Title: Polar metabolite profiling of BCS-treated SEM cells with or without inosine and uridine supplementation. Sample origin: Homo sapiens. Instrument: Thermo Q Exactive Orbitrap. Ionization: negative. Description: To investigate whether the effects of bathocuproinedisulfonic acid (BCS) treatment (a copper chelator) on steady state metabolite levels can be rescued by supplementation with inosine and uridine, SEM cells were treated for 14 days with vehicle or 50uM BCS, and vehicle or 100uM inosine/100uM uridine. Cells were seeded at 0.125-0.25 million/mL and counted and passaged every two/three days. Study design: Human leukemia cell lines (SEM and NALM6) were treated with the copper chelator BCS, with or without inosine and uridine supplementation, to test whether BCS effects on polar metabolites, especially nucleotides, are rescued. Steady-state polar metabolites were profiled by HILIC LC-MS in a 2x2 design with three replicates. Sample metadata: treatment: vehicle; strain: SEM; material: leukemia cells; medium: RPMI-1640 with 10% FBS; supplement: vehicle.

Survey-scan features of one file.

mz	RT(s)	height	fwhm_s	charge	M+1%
351.057	715	1.3e5	14	-	-
197.693	715	1.0e5	15	-	-
319.031	716	1.3e6	19	1	15
135.988	716	7.2e5	20	-	-
172.959	716	7.1e5	5	-	-
511.074	716	3.3e5	19	-	-
357.027	716	3.0e5	18	-	-
389.017	716	2.9e5	15	-	-
125.008	716	2.7e5	20	-	-
541.085	716	2.3e5	11	-	-
112.014	716	2.0e5	50	-	-
335.043	716	1.8e5	13	-	-
94.996	716	1.4e5	15	-	-
198.284	716	1.3e5	14	-	-
277.943	716	1.3e5	7	-	-
339.057	718	1.1e6	18	1	19
267.072	718	4.1e5	17	-	-
156.997	718	2.9e5	21	-	-
297.912	718	2.7e5	7	-	-
247.046	718	2.2e5	26	-	-
418.962	718	2.0e5	15	-	-
242.176	718	1.9e5	74	-	-
110.001	718	1.9e5	16	-	-
219.051	718	1.3e5	14	-	-
287.041	718	1.2e5	20	-	-
139.005	718	1.1e5	6	-	-
297.153	719	1.3e5	14	-	-
249.062	719	1.1e5	9	-	-
81.046	719	8.7e4	68	-	-
98.956	719	8.4e4	12	-	-
116.984	720	1.8e6	6	-	-
167.990	720	4.1e5	21	-	-
197.959	720	3.3e5	22	-	-
141.021	720	1.8e5	63	-	-
257.031	720	1.7e5	11	-	-
402.011	720	1.3e5	14	-	-
82.996	720	1.2e5	11	-	-
421.043	721	7.4e5	14	1	11
214.986	721	2.9e5	35	-	-
152.998	721	2.3e5	22	-	-
502.877	721	1.8e5	9	-	-
233.030	721	1.5e5	11	-	-
307.031	721	1.4e5	17	-	-
375.038	721	1.2e5	15	-	-
154.982	721	1.2e5	24	-	-
197.947	721	1.2e5	8	-	-
183.013	721	1.0e5	32	-	-
82.030	721	8.3e4	9	-	-
461.057	722	6.3e5	15	-	-
420.046	722	2.4e5	17	-	-
153.948	722	2.1e5	20	-	-
449.057	722	2.0e5	32	-	-
251.041	722	1.9e5	21	-	-
96.977	722	1.7e5	313	-	-
198.025	722	1.7e5	8	-	-
198.029	722	1.0e5	12	-	-
417.048	722	9.4e4	13	-	-
259.046	723	4.5e5	20	-	-
263.475	723	1.5e5	15	-	-
154.007	723	1.4e5	7	-	-
288.036	723	1.4e5	18	-	-
426.022	723	1.1e5	15	-	-
203.020	723	1.0e5	15	-	-
128.000	723	6.5e4	97	-	-
378.048	725	1.4e5	17	-	-
372.971	725	1.2e5	14	-	-
383.046	726	3.6e5	22	-	-
178.993	726	1.5e5	77	-	-
201.041	726	1.1e5	18	-	-
95.014	726	6.6e4	26	-	-
406.031	726	6.2e4	19	-	-
479.067	727	1.9e5	48	-	-
351.057	727	7.7e4	26	-	-
156.031	727	7.2e4	13	-	-
161.047	727	6.7e4	8	-	-
249.025	728	1.1e5	13	-	-
235.046	728	8.2e4	35	-	-
336.327	728	6.4e4	70	-	-
175.034	729	1.4e5	169	-	-
236.998	729	1.4e5	13	-	-
197.956	729	1.1e5	11	-	-
474.897	729	9.6e4	15	-	-
171.068	729	7.8e4	6	-	-
504.947	729	6.1e4	14	-	-
385.062	731	1.8e5	20	-	-
134.995	731	1.6e5	25	-	-
197.916	731	1.5e5	8	-	-
293.015	731	1.4e5	31	-	-
297.083	731	9.9e4	14	-	-
384.050	731	7.1e4	14	-	-
171.031	731	6.4e4	18	-	-
251.971	731	5.5e4	14	-	-
261.025	732	4.2e5	24	1	16
539.069	732	3.2e5	14	-	-
341.073	732	3.1e5	17	-	-
124.995	732	1.6e5	7	-	-
175.018	732	1.3e5	12	-	-
531.027	732	8.4e4	36	-	-
394.938	732	7.9e4	53	-	-
452.076	732	7.0e4	32	-	-
335.007	732	6.6e4	21	-	-
409.099	732	3.9e4	14	-	-
426.057	733	1.1e6	37	-	-
265.020	733	9.3e4	27	-	-
247.987	733	8.6e4	13	-	-
391.052	733	7.9e4	33	-	-
288.917	733	7.0e4	20	-	-
116.008	733	5.9e4	8	-	-
124.042	733	4.5e4	18	-	-
138.966	733	4.3e4	18	-	-
87.009	734	7.3e5	49	-	-
512.955	734	2.2e5	23	-	-
258.985	734	9.9e4	19	-	-
193.036	734	7.3e4	14	-	-
485.059	734	7.0e4	19	-	-
116.980	734	6.6e4	8	-	-
74.994	734	4.3e4	20	-	-
158.995	735	1.5e5	18	-	-
189.041	735	1.3e5	21	-	-
78.959	735	8.9e4	21	-	-
437.057	735	7.6e4	10	-	-
315.995	735	7.2e4	20	-	-
342.076	735	5.1e4	10	-	-
100.012	735	4.9e4	26	-	-
118.006	735	4.7e4	14	-	-
547.002	735	4.7e4	13	-	-
181.993	735	4.6e4	30	-	-
216.015	736	8.5e5	27	-	-
172.026	736	2.8e5	32	-	-
467.048	736	1.8e5	44	-	-
219.176	736	1.0e5	27	-	-
340.204	736	5.9e4	44	-	-
454.092	736	4.8e4	23	-	-
494.083	736	3.6e4	12	-	-
431.046	738	9.0e4	29	-	-
207.052	738	4.9e4	7	-	-
182.060	738	4.5e4	24	-	-
365.994	738	2.9e4	18	-	-
128.037	739	9.7e5	10	-	-
151.995	739	2.5e5	8	-	-
131.084	739	7.1e4	24	-	-
516.965	739	6.1e4	27	-	-
265.056	739	4.7e4	16	-	-
513.958	739	4.0e4	17	-	-
299.880	739	4.0e4	6	-	-
216.910	740	1.2e5	44	-	-
323.062	740	1.2e5	20	-	-
188.983	740	9.0e4	53	-	-
116.989	740	7.9e4	7	-	-
190.037	740	5.6e4	124	-	-
309.010	740	3.9e4	7	-	-
177.041	741	7.9e4	38	-	-
290.967	741	6.6e4	24	-	-
379.052	741	4.2e4	12	-	-
143.036	741	4.1e4	10	-	-
579.027	742	2.7e5	13	1	16
278.998	742	7.2e4	142	-	-
98.956	742	6.3e4	32	-	-
180.060	742	4.1e4	13	-	-
144.032	742	3.8e4	13	-	-
451.073	744	3.2e5	36	-	-
353.036	744	1.3e5	19	-	-
381.031	744	1.1e5	15	-	-
427.940	744	9.0e4	45	-	-
533.078	744	6.9e4	20	-	-
146.995	744	6.7e4	17	-	-
197.915	744	5.2e4	11	-	-
208.987	744	4.1e4	35	-	-
151.041	744	3.2e4	6	-	-
411.048	745	1.2e5	27	-	-
476.073	745	6.2e4	18	-	-
155.019	745	5.9e4	93	-	-
80.012	745	5.5e4	25	-	-
97.029	745	5.3e4	19	-	-
236.106	745	4.5e4	18	-	-
90.971	745	3.6e4	16	-	-
291.008	746	4.4e4	18	-	-
356.026	747	7.3e4	18	-	-
187.099	747	5.2e4	31	-	-
393.037	747	4.2e4	10	-	-
211.002	747	3.8e4	13	-	-
82.961	747	3.4e4	10	-	-
312.036	748	1.1e6	20	1	12
128.037	748	1.0e6	16	-	-
361.041	748	5.4e5	17	-	-
321.046	748	2.8e5	19	-	-
371.025	748	6.6e4	29	-	-
483.080	748	3.7e4	12	-	-
299.880	748	3.4e4	6	-	-
537.053	748	3.4e4	18	-	-
271.473	750	2.3e5	32	2	26
477.069	750	1.8e5	40	-	-
297.883	750	1.6e5	62	-	-
387.057	750	8.5e4	24	-	-
341.015	750	8.2e4	24	-	-
428.932	750	7.1e4	47	-	-
158.936	750	4.8e4	23	-	-
463.053	750	4.2e4	26	-	-
396.047	750	3.8e4	18	-	-
390.036	751	2.6e5	50	-	-
515.088	751	2.2e5	30	1	21
217.017	751	1.2e5	42	-	-
175.018	751	1.2e5	106	-	-
175.019	751	9.9e4	16	-	-
565.935	751	6.1e4	19	-	-
413.014	751	5.7e4	16	-	-
480.070	751	4.2e4	14	-	-
530.030	751	4.1e4	23	-	-
423.058	751	3.8e4	5	-	-
349.041	752	1.1e6	19	1	14
521.983	752	1.0e6	31	-	-
543.951	752	5.6e5	30	1	23
410.046	752	4.4e5	35	-	-
345.058	752	2.0e5	16	-	-
585.076	752	7.9e4	24	-	-
268.046	752	4.2e4	12	-	-
172.971	752	3.4e4	16	-	-
391.032	753	1.0e6	53	1	15
426.937	753	5.2e5	54	-	-
503.981	753	2.8e5	32	1	26
148.995	753	7.1e4	158	-	-
393.067	753	4.7e4	36	-	-
171.989	753	4.6e4	64	-	-
422.996	753	4.6e4	11	-	-
363.996	753	4.4e4	14	-	-
124.042	753	4.2e4	22	-	-
363.056	753	3.1e4	7	-	-
289.020	754	5.3e5	20	1	13
78.959	754	9.5e4	22	-	-
513.016	754	6.3e4	18	-	-
240.052	754	5.2e4	26	-	-
184.962	754	4.9e4	43	-	-
193.009	754	4.8e4	43	-	-
469.083	754	4.7e4	31	-	-
186.042	754	4.4e4	11	-	-
201.005	754	4.3e4	27	-	-
365.053	754	4.2e4	36	-	-
565.105	754	3.6e4	7	-	-
198.005	756	1.6e6	148	1	8
99.009	756	7.1e5	24	-	-
522.986	756	1.2e5	30	1	34
309.046	756	1.0e5	29	-	-
493.064	756	1.0e5	38	-	-
417.048	756	6.0e4	14	-	-
175.036	756	5.4e4	166	-	-
528.958	756	5.3e4	12	-	-
272.992	756	4.9e4	10	-	-
152.982	756	4.6e4	29	-	-
168.031	756	4.3e4	16	-	-
157.052	756	3.7e4	16	-	-
180.031	756	2.9e4	10	-	-
88.012	756	2.7e4	12	-	-
169.015	757	3.2e5	20	-	-
231.015	757	2.8e5	22	1	12
159.031	757	2.8e5	20	-	-
557.081	757	9.4e4	22	-	-
187.997	757	8.3e4	14	-	-
343.031	757	4.4e4	14	-	-
187.026	758	1.7e5	24	-	-
258.025	758	5.6e4	18	-	-
272.472	759	4.2e4	16	-	-
466.052	759	3.8e4	17	-	-
156.003	759	3.7e4	7	-	-
97.029	759	3.4e4	11	-	-
397.043	760	1.1e5	32	-	-
442.017	760	1.0e5	31	-	-
449.038	760	1.0e5	26	-	-
584.092	760	4.0e4	11	-	-
235.171	760	2.8e4	7	-	-
143.000	762	8.3e5	12	1	6
245.030	762	4.8e5	19	1	14
139.005	762	1.4e5	24	-	-
185.970	762	1.4e5	35	-	-
208.977	762	1.2e5	13	-	-
369.008	762	1.1e5	17	-	-
265.056	762	5.5e4	19	-	-
297.047	762	5.0e4	18	-	-
289.056	762	5.0e4	20	-	-
198.018	762	4.8e4	16	-	-
598.956	762	4.7e4	17	-	-
225.005	762	4.0e4	6	-	-
347.061	762	3.6e4	16	-	-
299.880	762	3.2e4	18	-	-
398.018	762	3.0e4	8	-	-
157.015	763	3.4e5	35	-	-
219.015	763	2.7e5	18	-	-
378.037	763	2.1e5	13	-	-
73.029	763	1.5e5	29	-	-
255.015	763	6.0e4	18	-	-
243.015	763	5.5e4	22	-	-
263.004	763	3.7e4	5	-	-
379.032	764	7.6e5	14	1	13
241.036	764	8.0e4	20	-	-
199.026	764	5.7e4	84	-	-
565.050	764	4.6e4	14	-	-
439.073	764	4.2e4	18	-	-
450.999	764	4.0e4	12	-	-
86.758	764	3.5e4	10	-	-
164.036	764	3.3e4	6	-	-
425.003	764	2.7e4	5	-	-
229.959	765	1.1e6	35	1	8
303.036	765	4.2e5	19	1	12
112.989	765	3.8e5	5	-	-
124.989	765	3.4e5	17	-	-
231.051	765	1.6e5	18	-	-
185.010	765	1.6e5	22	-	-
167.000	765	1.4e5	16	-	-
138.969	765	1.0e5	25	-	-
235.010	765	7.0e4	18	-	-
424.054	765	6.5e4	53	-	-
286.971	765	6.3e4	18	-	-
82.030	765	5.5e4	139	-	-
481.064	765	5.4e4	36	-	-
267.036	765	4.8e4	11	-	-
357.010	765	4.1e4	10	-	-
102.028	765	3.6e4	7	-	-
211.026	765	3.4e4	8	-	-
158.995	765	3.3e4	14	-	-
281.015	765	3.0e4	6	-	-
136.005	765	2.8e4	13	-	-
205.000	766	1.3e5	29	-	-
202.984	766	9.6e4	28	-	-
466.974	766	8.5e4	16	-	-
210.987	766	7.5e4	18	-	-
346.042	766	4.3e4	17	-	-
102.020	766	3.2e4	16	-	-
401.057	766	3.0e4	10	-	-
197.914	766	2.8e4	10	-	-
128.037	767	1.0e6	19	-	-
285.025	767	2.2e5	20	-	-
301.020	767	9.2e4	54	-	-
229.036	767	6.4e4	51	-	-
143.036	767	4.7e4	30	-	-
159.067	767	4.5e4	10	-	-
215.998	767	4.5e4	16	-	-
139.016	767	3.3e4	6	-	-
143.977	769	4.7e5	16	-	-
113.979	769	5.8e4	16	-	-
490.874	769	5.3e4	33	-	-
327.857	769	5.3e4	22	-	-
586.992	769	5.0e4	29	-	-
171.031	769	4.7e4	59	-	-
100.012	770	5.3e4	20	-	-
317.052	770	3.8e4	17	-	-
187.967	771	1.0e6	16	1	7
335.026	771	1.1e5	35	-	-
591.084	771	8.6e4	24	-	-
659.093	771	5.7e4	14	-	-
116.008	771	5.1e4	47	-	-
329.855	771	4.4e4	19	-	-
416.947	771	3.6e4	19	-	-
398.967	771	2.8e4	11	-	-
307.031	772	4.5e5	16	1	12
407.027	772	1.9e5	33	1	17
567.065	772	7.6e4	60	-	-
350.034	772	6.2e4	26	-	-
277.020	772	4.9e4	36	-	-
549.053	772	4.3e4	5	-	-
274.003	772	3.9e4	13	-	-
132.032	772	3.7e4	30	-	-
82.961	772	3.6e4	24	-	-
365.975	773	3.4e4	7	-	-
367.052	775	5.4e5	67	-	-
71.014	775	2.0e5	65	-	-
361.023	775	6.8e4	45	-	-
246.953	775	5.5e4	19	-	-
351.021	775	5.3e4	18	-	-
406.031	775	4.7e4	45	-	-
127.042	775	4.0e4	22	-	-
113.037	775	3.7e4	13	-	-
151.041	775	3.2e4	11	-	-
288.950	775	3.1e4	33	-	-
156.003	775	3.1e4	10	-	-
221.083	775	3.0e4	7	-	-
145.016	776	1.5e6	23	1	7
365.036	776	2.5e5	21	1	20
373.022	776	2.0e5	18	1	16
370.955	776	1.7e5	20	-	-
389.017	776	1.4e5	17	-	-
584.977	776	9.4e4	22	-	-
125.997	776	4.1e4	13	-	-
448.932	776	3.9e4	13	-	-
180.976	777	6.3e4	13	-	-
174.990	777	5.7e4	13	-	-
142.016	777	5.4e4	39	-	-
369.959	777	5.3e4	23	-	-
388.019	777	4.8e4	10	-	-
363.021	777	3.8e4	19	-	-
161.010	778	4.3e5	41	-	-
72.993	778	1.6e5	18	-	-
522.062	778	7.8e4	38	-	-
186.989	778	4.6e4	38	-	-
292.978	779	2.0e5	17	-	-
291.981	779	5.3e4	19	-	-
323.062	779	4.5e4	11	-	-
372.026	779	4.5e4	23	-	-
215.001	779	4.4e4	13	-	-
263.004	779	4.3e4	12	-	-
311.880	779	4.1e4	10	-	-
160.026	779	3.8e4	11	-	-
